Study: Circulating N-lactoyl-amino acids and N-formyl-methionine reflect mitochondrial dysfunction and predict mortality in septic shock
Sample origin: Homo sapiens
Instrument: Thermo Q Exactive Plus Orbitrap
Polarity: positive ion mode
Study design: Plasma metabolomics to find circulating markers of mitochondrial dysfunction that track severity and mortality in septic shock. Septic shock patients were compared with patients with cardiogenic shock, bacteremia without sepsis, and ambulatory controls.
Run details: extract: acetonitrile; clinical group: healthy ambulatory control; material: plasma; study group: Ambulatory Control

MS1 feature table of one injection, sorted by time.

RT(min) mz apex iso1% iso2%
9.62 206.067 3.1e4 - -
9.68 346.019 4.1e4 - -
9.73 154.061 3.4e4 - -
9.88 154.061 3.7e4 - -
10.03 147.113 7.8e5 - -
10.10 142.948 6.1e5 - -
10.17 147.113 7.4e5 - -
10.17 276.196 5.6e4 - -
10.19 339.038 1.1e5 - -
10.19 236.899 4.5e4 - -
10.19 154.061 3.5e4 - -
10.19 164.921 3.3e4 - -
10.19 169.058 3.3e4 - -
10.19 142.939 3.2e4 - -
10.36 116.071 7.4e5 - -
10.36 147.113 6.5e5 - -
10.43 234.918 3.3e4 - -
10.56 114.091 4.1e5 - -
10.56 164.930 3.2e5 - -
10.58 128.953 7.3e5 2 -
10.58 142.948 5.8e5 - -
10.58 133.097 5.6e5 - -
10.58 158.922 7.1e4 - -
10.58 361.020 5.5e4 - -
10.63 107.967 5.7e4 - -
11.02 142.948 5.7e5 - -
11.11 142.948 5.9e5 - -
11.20 298.903 4.4e4 - -
11.27 142.948 6.2e5 - -
11.27 156.077 5.0e5 - -
11.27 262.907 9.2e4 - -
11.27 242.907 7.0e4 - -
11.36 114.066 1.2e5 - -
11.44 340.884 4.4e4 - -
11.47 88.076 6.6e5 - -
11.47 142.948 5.8e5 - -
11.47 124.938 3.1e4 - -
11.58 156.077 4.4e5 - -
11.58 139.050 3.0e4 - -
11.60 142.948 5.8e5 - -
11.66 220.925 2.5e5 - -
11.66 300.892 7.1e4 - -
11.69 142.948 5.4e5 - -
11.80 114.066 1.2e5 - -
11.82 122.081 7.7e5 - -
11.88 142.948 5.2e5 - -
12.04 142.948 5.0e5 - -
12.04 114.066 1.3e5 - -
12.06 175.119 6.0e5 - -
12.28 142.948 4.6e5 - -
12.28 114.066 1.3e5 - -
12.61 114.066 1.3e5 - -
12.61 214.032 1.1e5 - -
12.61 118.068 4.8e4 - -
12.74 114.066 1.2e5 - -
12.74 192.050 3.4e4 - -
12.77 88.076 6.8e5 - -
13.01 368.999 6.9e4 - -
13.14 209.073 4.0e4 - -
13.23 203.053 7.0e4 - -
13.25 127.050 3.5e4 - -
13.34 347.017 1.6e5 - -
13.34 106.068 5.9e4 - -
13.34 154.061 3.8e4 - -
13.34 85.048 2.9e4 - -
13.36 198.943 1.5e5 - -
13.36 180.087 5.5e4 - -
13.40 144.066 5.8e4 - -
13.43 103.050 4.7e4 - -
13.43 288.196 3.6e4 - -
13.47 210.061 4.4e4 - -
13.54 176.961 1.8e5 - -
13.54 142.061 3.9e4 - -
13.54 254.939 3.2e4 - -
13.56 215.016 2.8e5 - -
13.56 74.060 2.2e5 - -
13.56 276.921 5.1e4 - -
13.56 158.081 4.6e4 - -
13.56 112.039 3.1e4 - -
13.62 108.044 6.4e4 - -
13.62 118.050 5.7e4 - -
13.62 137.132 4.5e4 - -
13.62 76.039 4.2e4 - -
13.65 130.059 3.2e4 - -
13.67 132.075 3.6e4 - -
13.76 122.081 8.6e5 - -
13.76 124.039 1.2e5 - -
13.76 100.039 9.7e4 - -
13.76 290.905 6.2e4 - -
13.76 101.060 4.2e4 - -
13.76 230.990 3.7e4 - -
13.89 224.965 7.3e4 - -
13.89 190.107 3.4e4 - -
13.91 155.974 2.0e5 - -
13.91 90.091 1.4e5 - -
13.91 173.985 6.0e4 - -
13.91 197.001 5.6e4 - -
13.91 139.050 4.1e4 - -
13.95 85.028 4.0e4 - -
13.98 161.024 1.7e5 - -
